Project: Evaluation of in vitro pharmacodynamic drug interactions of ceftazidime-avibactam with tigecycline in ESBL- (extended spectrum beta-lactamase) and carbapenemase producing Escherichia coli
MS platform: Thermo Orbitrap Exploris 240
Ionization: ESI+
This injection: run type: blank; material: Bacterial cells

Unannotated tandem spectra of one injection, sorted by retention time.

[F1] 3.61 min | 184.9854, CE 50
| m/z | rel. int. |
|---|---|
| 51.7315 | 81 |
| 54.0599 | 96 |
| 54.6094 | 100 |
| 59.4334 | 89 |
| 94.1974 | 96 |
| 94.8150 | 99 |
| 158.9736 | 92 |

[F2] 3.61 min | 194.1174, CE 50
| m/z | rel. int. |
|---|---|
| 46.8957 | 79 |
| 52.1004 | 89 |
| 72.2682 | 81 |
| 79.7251 | 82 |
| 79.7313 | 100 |
| 81.0066 | 78 |
| 90.7072 | 77 |
| 98.9526 | 96 |
| 150.4585 | 77 |
| 167.5738 | 81 |

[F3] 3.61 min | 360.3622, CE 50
| m/z | rel. int. |
|---|---|
| 66.2642 | 21 |
| 83.5453 | 25 |
| 91.0541 | 26 |
| 94.8655 | 26 |
| 96.8317 | 21 |
| 120.2046 | 20 |
| 122.2016 | 20 |
| 151.3868 | 21 |
| 228.4165 | 100 |
| 284.1978 | 23 |

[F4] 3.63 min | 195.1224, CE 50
| m/z | rel. int. |
|---|---|
| 44.1107 | 94 |
| 95.1461 | 81 |
| 115.9772 | 75 |
| 136.9177 | 100 |

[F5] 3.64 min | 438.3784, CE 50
| m/z | rel. int. |
|---|---|
| 56.6846 | 15 |
| 61.6367 | 16 |
| 95.5287 | 15 |
| 118.9496 | 18 |
| 173.3738 | 15 |
| 228.4179 | 100 |
| 274.7941 | 17 |

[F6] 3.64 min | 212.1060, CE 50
| m/z | rel. int. |
|---|---|
| 48.0699 | 33 |
| 58.0651 | 100 |
| 66.4072 | 33 |
| 69.5720 | 35 |
| 79.8337 | 32 |
| 79.8403 | 34 |
| 85.4477 | 34 |
| 116.5918 | 36 |
| 117.4307 | 35 |
| 202.6139 | 35 |

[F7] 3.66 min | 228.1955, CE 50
| m/z | rel. int. |
|---|---|
| 52.3873 | 97 |
| 89.3884 | 100 |
| 152.9758 | 96 |
| 205.6883 | 84 |

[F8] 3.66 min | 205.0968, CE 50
| m/z | rel. int. |
|---|---|
| 53.4113 | 88 |
| 61.9544 | 83 |
| 88.6642 | 84 |
| 91.6434 | 87 |
| 92.2731 | 96 |
| 107.3563 | 100 |
| 182.4114 | 99 |

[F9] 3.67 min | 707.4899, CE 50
| m/z | rel. int. |
|---|---|
| 84.9264 | 22 |
| 89.7481 | 22 |
| 106.7543 | 31 |
| 134.2946 | 23 |
| 135.5480 | 25 |
| 155.4246 | 24 |
| 228.4104 | 100 |
| 228.4407 | 42 |
| 228.4694 | 28 |
| 541.8397 | 26 |

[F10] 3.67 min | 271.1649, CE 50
| m/z | rel. int. |
|---|---|
| 50.9324 | 92 |
| 77.9754 | 93 |
| 213.7768 | 100 |
| 216.7878 | 97 |

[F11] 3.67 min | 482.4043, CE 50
| m/z | rel. int. |
|---|---|
| 52.0577 | 8 |
| 57.6844 | 7 |
| 65.2277 | 8 |
| 76.5169 | 9 |
| 83.2644 | 10 |
| 98.1416 | 8 |
| 110.7766 | 7 |
| 228.4060 | 100 |
| 228.4379 | 34 |
| 416.6606 | 8 |

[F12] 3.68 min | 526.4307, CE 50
| m/z | rel. int. |
|---|---|
| 228.3953 | 23 |
| 228.4265 | 100 |

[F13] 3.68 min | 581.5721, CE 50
| m/z | rel. int. |
|---|---|
| 89.6463 | 16 |
| 91.5373 | 15 |
| 228.4170 | 100 |
| 282.2793 | 25 |
| 341.7327 | 18 |

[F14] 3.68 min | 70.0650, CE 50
| m/z | rel. int. |
|---|---|
| 55.2958 | 2 |
| 70.0650 | 100 |

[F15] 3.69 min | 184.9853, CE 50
| m/z | rel. int. |
|---|---|
| 62.8793 | 72 |
| 117.9793 | 100 |
| 179.1357 | 76 |

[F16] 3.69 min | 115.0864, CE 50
| m/z | rel. int. |
|---|---|
| 44.5881 | 19 |
| 62.4613 | 24 |
| 70.0649 | 100 |
| 88.6651 | 20 |
| 92.3021 | 29 |
| 109.6624 | 19 |
| 115.0868 | 28 |

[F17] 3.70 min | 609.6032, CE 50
| m/z | rel. int. |
|---|---|
| 98.7388 | 11 |
| 228.3941 | 12 |
| 228.4246 | 100 |
| 234.9501 | 9 |
| 407.0560 | 10 |

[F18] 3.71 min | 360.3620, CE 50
| m/z | rel. int. |
|---|---|
| 54.4350 | 21 |
| 67.1439 | 18 |
| 80.6270 | 19 |
| 83.4680 | 16 |
| 88.8078 | 18 |
| 91.0542 | 39 |
| 228.4277 | 100 |
| 230.8294 | 18 |

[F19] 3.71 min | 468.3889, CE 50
| m/z | rel. int. |
|---|---|
| 67.9010 | 15 |
| 164.2833 | 16 |
| 228.4228 | 100 |
| 293.1605 | 20 |

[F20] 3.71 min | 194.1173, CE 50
| m/z | rel. int. |
|---|---|
| 46.1441 | 100 |
| 52.7820 | 84 |
| 66.9024 | 92 |
| 69.8508 | 94 |
| 83.5876 | 87 |
| 111.3219 | 97 |
| 145.8507 | 91 |
| 173.8153 | 95 |

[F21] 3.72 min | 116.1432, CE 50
| m/z | rel. int. |
|---|---|
| 70.0650 | 100 |

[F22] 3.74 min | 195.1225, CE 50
| m/z | rel. int. |
|---|---|
| 78.7733 | 100 |
| 83.8001 | 88 |
| 98.1183 | 99 |

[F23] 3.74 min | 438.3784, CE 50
| m/z | rel. int. |
|---|---|
| 58.6428 | 11 |
| 69.9133 | 12 |
| 77.0119 | 13 |
| 228.4173 | 100 |
| 274.4643 | 13 |

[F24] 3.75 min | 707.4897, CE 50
| m/z | rel. int. |
|---|---|
| 89.0970 | 86 |
| 108.1038 | 84 |
| 206.9546 | 79 |
| 336.7503 | 82 |
| 516.2808 | 100 |

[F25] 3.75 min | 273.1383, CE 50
| m/z | rel. int. |
|---|---|
| 58.9034 | 53 |
| 115.0074 | 57 |
| 146.8474 | 55 |
| 180.0811 | 100 |

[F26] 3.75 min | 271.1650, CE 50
| m/z | rel. int. |
|---|---|
| 63.7625 | 41 |
| 75.0289 | 42 |
| 79.8010 | 50 |
| 82.2592 | 39 |
| 90.3370 | 43 |
| 100.5980 | 38 |
| 111.6334 | 47 |
| 154.5826 | 43 |
| 228.4165 | 100 |

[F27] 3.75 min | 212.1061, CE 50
| m/z | rel. int. |
|---|---|
| 58.0651 | 100 |
| 71.1214 | 32 |
| 120.0533 | 41 |

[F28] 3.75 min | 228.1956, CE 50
| m/z | rel. int. |
|---|---|
| 57.9561 | 81 |
| 67.5819 | 100 |
| 82.9787 | 96 |
| 100.6804 | 87 |
| 153.8536 | 95 |
| 220.6112 | 86 |

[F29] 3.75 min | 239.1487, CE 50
| m/z | rel. int. |
|---|---|
| 75.0711 | 91 |
| 156.0172 | 99 |
| 163.1519 | 100 |
| 200.2374 | 96 |

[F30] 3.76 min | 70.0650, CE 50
| m/z | rel. int. |
|---|---|
| 58.6110 | 2 |
| 70.0650 | 100 |

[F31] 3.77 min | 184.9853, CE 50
| m/z | rel. int. |
|---|---|
| 45.5329 | 93 |
| 48.5062 | 90 |
| 50.4336 | 96 |
| 59.0328 | 91 |
| 75.2468 | 100 |
| 164.5001 | 91 |

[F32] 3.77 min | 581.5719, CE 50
| m/z | rel. int. |
|---|---|
| 113.0277 | 70 |
| 219.0471 | 67 |
| 281.2979 | 64 |
| 282.2780 | 100 |
| 476.6515 | 72 |

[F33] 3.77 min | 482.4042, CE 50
| m/z | rel. int. |
|---|---|
| 57.3223 | 33 |
| 112.4051 | 30 |
| 162.1894 | 37 |
| 228.3976 | 31 |
| 228.4242 | 100 |
| 259.7338 | 32 |
| 380.2098 | 30 |

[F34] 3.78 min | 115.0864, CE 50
| m/z | rel. int. |
|---|---|
| 44.5541 | 32 |
| 48.7483 | 33 |
| 50.3921 | 33 |
| 70.0652 | 100 |
| 77.7222 | 31 |
| 91.2662 | 33 |

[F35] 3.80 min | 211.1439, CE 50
| m/z | rel. int. |
|---|---|
| 55.3165 | 48 |
| 56.7113 | 48 |
| 70.0650 | 54 |
| 77.2305 | 54 |
| 93.5623 | 50 |
| 94.8315 | 64 |
| 98.0599 | 100 |
| 211.1461 | 51 |

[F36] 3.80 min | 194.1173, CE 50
| m/z | rel. int. |
|---|---|
| 48.1894 | 82 |
| 52.5264 | 78 |
| 90.7642 | 81 |
| 126.2645 | 100 |
| 147.7029 | 90 |

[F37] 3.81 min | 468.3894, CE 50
| m/z | rel. int. |
|---|---|
| 61.8328 | 46 |
| 77.2037 | 47 |
| 77.8739 | 45 |
| 82.6430 | 44 |
| 104.8586 | 44 |
| 114.2472 | 47 |
| 200.4605 | 50 |
| 215.7254 | 45 |
| 228.4130 | 100 |
| 326.4569 | 43 |

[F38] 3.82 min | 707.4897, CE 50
| m/z | rel. int. |
|---|---|
| 105.2866 | 34 |
| 172.7961 | 35 |
| 228.4265 | 100 |
| 394.0152 | 38 |

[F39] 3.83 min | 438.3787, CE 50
| m/z | rel. int. |
|---|---|
| 67.7828 | 55 |
| 162.3365 | 71 |
| 228.4025 | 61 |
| 228.4276 | 100 |

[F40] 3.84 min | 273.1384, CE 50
| m/z | rel. int. |
|---|---|
| 74.8865 | 50 |
| 154.1350 | 50 |
| 180.0807 | 100 |
| 243.1278 | 54 |
| 257.8090 | 55 |

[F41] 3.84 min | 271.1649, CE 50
| m/z | rel. int. |
|---|---|
| 62.7450 | 15 |
| 67.4088 | 13 |
| 78.7977 | 14 |
| 105.5611 | 14 |
| 140.7813 | 13 |
| 174.8571 | 15 |
| 226.2583 | 15 |
| 228.4173 | 100 |
| 268.6015 | 13 |

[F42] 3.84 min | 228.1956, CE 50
| m/z | rel. int. |
|---|---|
| 70.0391 | 100 |
| 70.6936 | 90 |
| 154.0619 | 96 |
| 172.3209 | 98 |

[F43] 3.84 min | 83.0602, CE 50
| m/z | rel. int. |
|---|---|
| 83.0604 | 100 |

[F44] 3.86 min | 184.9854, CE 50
| m/z | rel. int. |
|---|---|
| 56.3599 | 96 |
| 56.4920 | 86 |
| 83.2430 | 84 |
| 90.9316 | 80 |
| 175.2312 | 100 |

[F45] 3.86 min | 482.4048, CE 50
| m/z | rel. int. |
|---|---|
| 53.4260 | 7 |
| 73.4553 | 6 |
| 87.8314 | 7 |
| 208.5939 | 6 |
| 214.0634 | 6 |
| 228.4102 | 100 |
| 228.4411 | 11 |
| 257.3272 | 6 |

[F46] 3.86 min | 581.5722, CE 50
| m/z | rel. int. |
|---|---|
| 80.6831 | 23 |
| 101.4786 | 23 |
| 105.1896 | 22 |
| 161.6557 | 23 |
| 228.4053 | 100 |
| 228.4360 | 49 |
| 282.2779 | 28 |

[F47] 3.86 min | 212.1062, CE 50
| m/z | rel. int. |
|---|---|
| 58.0649 | 100 |
| 63.8544 | 87 |
| 84.8364 | 72 |
| 146.8280 | 76 |
| 207.0801 | 77 |

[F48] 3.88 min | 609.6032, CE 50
| m/z | rel. int. |
|---|---|
| 105.9183 | 88 |
| 255.2109 | 94 |
| 282.3360 | 89 |
| 351.8757 | 100 |
| 385.2595 | 96 |

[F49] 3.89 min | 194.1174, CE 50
| m/z | rel. int. |
|---|---|
| 72.7529 | 78 |
| 83.2355 | 100 |
| 85.9592 | 91 |
| 104.4303 | 87 |
| 107.6760 | 82 |
| 116.6578 | 75 |
| 135.0443 | 77 |
| 166.5642 | 90 |

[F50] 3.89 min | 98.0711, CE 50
| m/z | rel. int. |
|---|---|
| 57.1979 | 42 |
| 93.2560 | 49 |
| 96.4409 | 56 |
| 98.0711 | 100 |

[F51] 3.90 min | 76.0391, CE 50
| m/z | rel. int. |
|---|---|
| 44.1675 | 100 |

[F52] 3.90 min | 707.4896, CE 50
| m/z | rel. int. |
|---|---|
| 228.4113 | 100 |
| 299.2001 | 18 |
| 589.2284 | 18 |

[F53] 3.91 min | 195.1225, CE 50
| m/z | rel. int. |
|---|---|
| 70.0656 | 100 |
| 84.0826 | 98 |

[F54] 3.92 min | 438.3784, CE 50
| m/z | rel. int. |
|---|---|
| 77.2848 | 15 |
| 100.1248 | 13 |
| 228.4103 | 100 |
| 410.7733 | 16 |

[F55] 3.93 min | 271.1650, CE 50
| m/z | rel. int. |
|---|---|
| 70.0652 | 100 |
| 120.1326 | 81 |
| 132.9463 | 67 |
| 200.2575 | 67 |

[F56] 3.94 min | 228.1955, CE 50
| m/z | rel. int. |
|---|---|
| 64.2425 | 79 |
| 72.8713 | 94 |
| 82.2627 | 89 |
| 88.3547 | 100 |
| 115.9184 | 81 |
| 174.5739 | 83 |
| 187.8503 | 89 |

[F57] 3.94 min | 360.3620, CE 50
| m/z | rel. int. |
|---|---|
| 91.0546 | 65 |
| 320.1024 | 62 |
| 350.0644 | 72 |
| 360.3622 | 100 |

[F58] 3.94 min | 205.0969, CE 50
| m/z | rel. int. |
|---|---|
| 68.4130 | 85 |
| 75.9494 | 88 |
| 99.6110 | 100 |

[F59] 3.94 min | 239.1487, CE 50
| m/z | rel. int. |
|---|---|
| 94.5219 | 46 |
| 102.5628 | 42 |
| 102.6003 | 41 |
| 169.1257 | 55 |
| 207.4949 | 46 |
| 228.4290 | 100 |

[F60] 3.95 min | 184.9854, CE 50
| m/z | rel. int. |
|---|---|
| 46.6422 | 78 |
| 56.1612 | 79 |
| 80.3532 | 86 |
| 84.6217 | 100 |
| 92.0331 | 83 |
| 115.0369 | 77 |
| 132.5717 | 90 |

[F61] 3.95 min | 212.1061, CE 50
| m/z | rel. int. |
|---|---|
| 49.0240 | 51 |
| 50.9669 | 55 |
| 58.0651 | 100 |

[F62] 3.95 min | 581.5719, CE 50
| m/z | rel. int. |
|---|---|
| 95.1062 | 86 |
| 119.9110 | 90 |
| 414.8481 | 100 |
| 532.1338 | 97 |

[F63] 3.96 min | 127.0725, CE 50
| m/z | rel. int. |
|---|---|
| 41.2878 | 45 |
| 53.6488 | 52 |
| 54.6665 | 44 |
| 57.1835 | 58 |
| 86.0306 | 41 |
| 127.0726 | 100 |

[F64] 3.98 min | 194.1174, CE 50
| m/z | rel. int. |
|---|---|
| 71.0999 | 94 |
| 73.4303 | 90 |
| 107.6932 | 92 |
| 135.0448 | 100 |
| 182.2193 | 92 |

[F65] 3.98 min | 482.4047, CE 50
| m/z | rel. int. |
|---|---|
| 95.1601 | 22 |
| 102.8018 | 22 |
| 119.7935 | 23 |
| 158.2248 | 22 |
| 202.5412 | 23 |
| 228.4137 | 100 |
| 228.4401 | 24 |
| 253.9759 | 24 |
| 336.2521 | 22 |
| 340.2037 | 29 |

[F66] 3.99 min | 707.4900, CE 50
| m/z | rel. int. |
|---|---|
| 86.7793 | 32 |
| 228.4066 | 100 |

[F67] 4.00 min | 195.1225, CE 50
| m/z | rel. int. |
|---|---|
| 51.5270 | 77 |
| 54.2350 | 86 |
| 56.4162 | 79 |
| 70.0651 | 100 |
| 86.4538 | 88 |
| 100.2572 | 86 |
| 150.6509 | 89 |

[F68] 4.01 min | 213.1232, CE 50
| m/z | rel. int. |
|---|---|
| 155.3064 | 100 |

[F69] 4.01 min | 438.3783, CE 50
| m/z | rel. int. |
|---|---|
| 57.4646 | 38 |
| 129.5235 | 49 |
| 133.9918 | 39 |
| 228.4181 | 100 |
| 280.0525 | 49 |

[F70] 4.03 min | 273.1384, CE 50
| m/z | rel. int. |
|---|---|
| 62.8685 | 16 |
| 101.3103 | 16 |
| 123.7894 | 18 |
| 130.0874 | 19 |
| 180.0802 | 40 |
| 206.0610 | 20 |
| 228.4054 | 100 |
| 228.4364 | 33 |

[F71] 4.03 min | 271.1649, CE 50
| m/z | rel. int. |
|---|---|
| 94.6815 | 27 |
| 125.7740 | 27 |
| 173.0612 | 31 |
| 196.9796 | 35 |
| 228.4178 | 100 |

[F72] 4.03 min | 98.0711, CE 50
| m/z | rel. int. |
|---|---|
| 78.1095 | 40 |
| 85.9361 | 43 |
| 98.0716 | 100 |

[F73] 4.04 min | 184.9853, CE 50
| m/z | rel. int. |
|---|---|
| 72.3576 | 100 |
| 154.5310 | 85 |

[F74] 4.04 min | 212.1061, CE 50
| m/z | rel. int. |
|---|---|
| 58.0650 | 100 |
| 59.0481 | 49 |
| 154.8911 | 45 |
| 190.9960 | 42 |

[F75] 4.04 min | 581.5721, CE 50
| m/z | rel. int. |
|---|---|
| 65.3410 | 10 |
| 67.7274 | 11 |
| 153.4618 | 11 |
| 193.2358 | 11 |
| 198.1593 | 14 |
| 228.4071 | 100 |
| 228.4388 | 27 |
| 282.2770 | 19 |
| 388.6364 | 13 |

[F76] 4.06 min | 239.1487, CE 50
| m/z | rel. int. |
|---|---|
| 51.9183 | 29 |
| 82.1935 | 32 |
| 93.7703 | 30 |
| 100.7874 | 27 |
| 103.4893 | 27 |
| 228.4127 | 100 |

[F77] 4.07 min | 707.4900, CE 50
| m/z | rel. int. |
|---|---|
| 88.5620 | 22 |
| 112.5725 | 24 |
| 228.4045 | 100 |
| 228.4352 | 61 |
| 300.2083 | 22 |

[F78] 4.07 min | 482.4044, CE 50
| m/z | rel. int. |
|---|---|
| 233.7615 | 86 |
| 399.2205 | 99 |
| 418.5121 | 100 |
| 463.7995 | 98 |

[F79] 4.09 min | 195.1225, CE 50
| m/z | rel. int. |
|---|---|
| 45.0335 | 87 |
| 58.8354 | 98 |
| 70.0652 | 100 |
| 87.7674 | 81 |
| 111.3651 | 94 |
| 162.9314 | 84 |

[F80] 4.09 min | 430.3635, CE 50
| m/z | rel. int. |
|---|---|
| 76.0037 | 21 |
| 88.0461 | 19 |
| 94.8107 | 26 |
| 228.4068 | 100 |
| 244.6261 | 24 |
| 371.5825 | 24 |

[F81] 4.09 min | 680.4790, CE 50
| m/z | rel. int. |
|---|---|
| 78.7807 | 10 |
| 135.2516 | 10 |
| 177.4190 | 9 |
| 187.6904 | 9 |
| 228.4001 | 74 |
| 228.4325 | 100 |
| 323.7910 | 10 |
| 429.1520 | 10 |
| 569.4941 | 12 |

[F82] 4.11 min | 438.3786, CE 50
| m/z | rel. int. |
|---|---|
| 60.0557 | 78 |
| 134.1758 | 100 |
| 155.1874 | 92 |
| 294.8522 | 88 |
| 302.0908 | 81 |
| 434.8977 | 100 |

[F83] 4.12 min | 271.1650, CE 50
| m/z | rel. int. |
|---|---|
| 50.5328 | 66 |
| 54.8855 | 62 |
| 78.2638 | 66 |
| 94.4527 | 65 |
| 102.8125 | 72 |
| 124.3874 | 65 |
| 228.4048 | 100 |
| 228.4287 | 87 |

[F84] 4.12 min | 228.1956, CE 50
| m/z | rel. int. |
|---|---|
| 87.5388 | 81 |
| 116.3851 | 100 |
| 121.1248 | 81 |
| 184.4881 | 73 |
| 196.6148 | 81 |

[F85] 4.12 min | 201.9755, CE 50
| m/z | rel. int. |
|---|---|
| 47.8980 | 85 |
| 48.8956 | 100 |
| 54.6511 | 97 |
| 65.5502 | 91 |
| 94.2319 | 99 |
| 94.5661 | 95 |
| 96.6135 | 98 |

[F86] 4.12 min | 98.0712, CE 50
| m/z | rel. int. |
|---|---|
| 83.6363 | 51 |
| 98.0714 | 100 |

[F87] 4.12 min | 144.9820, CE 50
| m/z | rel. int. |
|---|---|
| 45.7377 | 91 |
| 46.3112 | 100 |
| 51.5791 | 95 |
| 67.7027 | 87 |
| 88.9998 | 99 |

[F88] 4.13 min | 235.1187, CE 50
| m/z | rel. int. |
|---|---|
| 61.9601 | 69 |
| 63.9799 | 68 |
| 110.0713 | 100 |
| 170.0658 | 60 |
| 235.1207 | 96 |

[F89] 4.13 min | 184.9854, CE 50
| m/z | rel. int. |
|---|---|
| 67.2674 | 87 |
| 68.7808 | 100 |
| 83.5889 | 85 |
| 93.6132 | 75 |
| 96.1871 | 94 |
| 117.2358 | 93 |

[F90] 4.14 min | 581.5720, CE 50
| m/z | rel. int. |
|---|---|
| 77.3160 | 15 |
| 90.3017 | 15 |
| 201.7859 | 15 |
| 228.4178 | 100 |
| 282.2802 | 21 |
| 366.4879 | 14 |
| 474.2476 | 16 |

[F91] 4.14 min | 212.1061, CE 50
| m/z | rel. int. |
|---|---|
| 48.0366 | 53 |
| 58.0651 | 100 |
| 58.0728 | 48 |

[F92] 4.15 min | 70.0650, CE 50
| m/z | rel. int. |
|---|---|
| 43.9797 | 3 |
| 70.0650 | 100 |

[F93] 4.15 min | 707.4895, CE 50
| m/z | rel. int. |
|---|---|
| 81.0076 | 24 |
| 90.2008 | 25 |
| 122.8232 | 23 |
| 228.3994 | 51 |
| 228.4304 | 100 |
| 292.1351 | 25 |
| 530.3152 | 25 |

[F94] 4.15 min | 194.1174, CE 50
| m/z | rel. int. |
|---|---|
| 62.7114 | 100 |
| 63.0252 | 80 |
| 70.5983 | 88 |
| 74.9967 | 84 |
| 94.6316 | 89 |
| 102.8449 | 84 |
| 172.0492 | 83 |

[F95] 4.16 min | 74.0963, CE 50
| m/z | rel. int. |
|---|---|
| 41.3106 | 14 |
| 74.0963 | 100 |

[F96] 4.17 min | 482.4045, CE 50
| m/z | rel. int. |
|---|---|
| 276.8662 | 92 |
| 326.7332 | 81 |
| 352.8586 | 89 |
| 415.1427 | 100 |

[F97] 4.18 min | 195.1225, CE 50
| m/z | rel. int. |
|---|---|
| 45.9494 | 88 |
| 48.9944 | 81 |
| 50.0404 | 79 |
| 70.0651 | 100 |
| 95.8584 | 93 |

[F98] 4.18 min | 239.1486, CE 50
| m/z | rel. int. |
|---|---|
| 67.8996 | 88 |
| 135.9546 | 86 |
| 147.0940 | 97 |
| 175.8976 | 100 |

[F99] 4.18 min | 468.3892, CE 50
| m/z | rel. int. |
|---|---|
| 57.4433 | 14 |
| 93.7951 | 13 |
| 228.3989 | 59 |
| 228.4318 | 100 |
| 250.7297 | 14 |

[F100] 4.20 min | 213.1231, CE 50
| m/z | rel. int. |
|---|---|
| 55.9530 | 100 |

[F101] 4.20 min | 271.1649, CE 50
| m/z | rel. int. |
|---|---|
| 163.8136 | 15 |
| 170.1090 | 15 |
| 177.1013 | 13 |
| 228.4076 | 100 |
| 228.4393 | 30 |

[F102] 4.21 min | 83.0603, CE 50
| m/z | rel. int. |
|---|---|
| 47.0352 | 31 |
| 70.8749 | 25 |
| 83.0607 | 100 |

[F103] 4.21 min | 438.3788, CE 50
| m/z | rel. int. |
|---|---|
| 50.3825 | 19 |
| 57.6786 | 19 |
| 119.6178 | 16 |
| 216.1418 | 18 |
| 226.0630 | 16 |
| 228.4278 | 100 |

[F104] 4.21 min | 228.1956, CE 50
| m/z | rel. int. |
|---|---|
| 66.3296 | 83 |
| 68.1522 | 77 |
| 130.1070 | 75 |
| 212.8679 | 100 |

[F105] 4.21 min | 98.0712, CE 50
| m/z | rel. int. |
|---|---|
| 47.7326 | 57 |
| 55.4621 | 50 |
| 57.0445 | 49 |
| 76.3272 | 54 |
| 98.0710 | 100 |

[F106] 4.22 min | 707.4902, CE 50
| m/z | rel. int. |
|---|---|
| 103.8695 | 91 |
| 198.0776 | 86 |
| 433.1820 | 100 |
| 458.4627 | 90 |

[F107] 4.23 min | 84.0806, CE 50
| m/z | rel. int. |
|---|---|
| 56.0495 | 30 |
| 84.0807 | 100 |

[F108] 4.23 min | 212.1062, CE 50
| m/z | rel. int. |
|---|---|
| 58.0650 | 100 |
| 69.2880 | 43 |

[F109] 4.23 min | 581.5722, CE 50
| m/z | rel. int. |
|---|---|
| 147.0118 | 47 |
| 177.5007 | 50 |
| 192.5739 | 45 |
| 199.6196 | 47 |
| 228.4214 | 100 |
| 304.8717 | 58 |

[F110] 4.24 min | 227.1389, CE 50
| m/z | rel. int. |
|---|---|
| 56.0009 | 100 |

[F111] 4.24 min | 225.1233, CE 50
| m/z | rel. int. |
|---|---|
| 53.7581 | 100 |

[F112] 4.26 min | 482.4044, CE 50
| m/z | rel. int. |
|---|---|
| 202.1520 | 20 |
| 228.4240 | 100 |

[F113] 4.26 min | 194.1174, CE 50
| m/z | rel. int. |
|---|---|
| 44.9747 | 70 |
| 57.4589 | 86 |
| 59.6287 | 86 |
| 87.2335 | 78 |
| 92.6739 | 100 |
| 156.6928 | 80 |

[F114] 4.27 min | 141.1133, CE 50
| m/z | rel. int. |
|---|---|
| 44.3648 | 93 |
| 52.8165 | 97 |
| 76.9513 | 100 |
| 78.8361 | 86 |
| 79.5111 | 82 |
| 95.7677 | 82 |

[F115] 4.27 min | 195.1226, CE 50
| m/z | rel. int. |
|---|---|
| 53.1913 | 90 |
| 94.8685 | 90 |
| 94.8765 | 83 |
| 101.5877 | 94 |
| 121.6206 | 90 |
| 125.2470 | 84 |
| 154.6998 | 93 |
| 190.4307 | 100 |

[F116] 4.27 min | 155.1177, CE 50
| m/z | rel. int. |
|---|---|
| 53.2816 | 87 |
| 68.3708 | 92 |
| 69.7877 | 91 |
| 96.3398 | 100 |
| 96.5283 | 92 |
| 97.4143 | 92 |
| 112.7908 | 92 |
| 144.2385 | 93 |

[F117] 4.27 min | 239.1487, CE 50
| m/z | rel. int. |
|---|---|
| 59.8980 | 6 |
| 60.1528 | 8 |
| 66.7684 | 7 |
| 76.9525 | 6 |
| 166.6559 | 6 |
| 228.4107 | 100 |

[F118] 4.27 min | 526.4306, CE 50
| m/z | rel. int. |
|---|---|
| 60.0196 | 27 |
| 89.2806 | 20 |
| 181.3020 | 22 |
| 228.4187 | 100 |
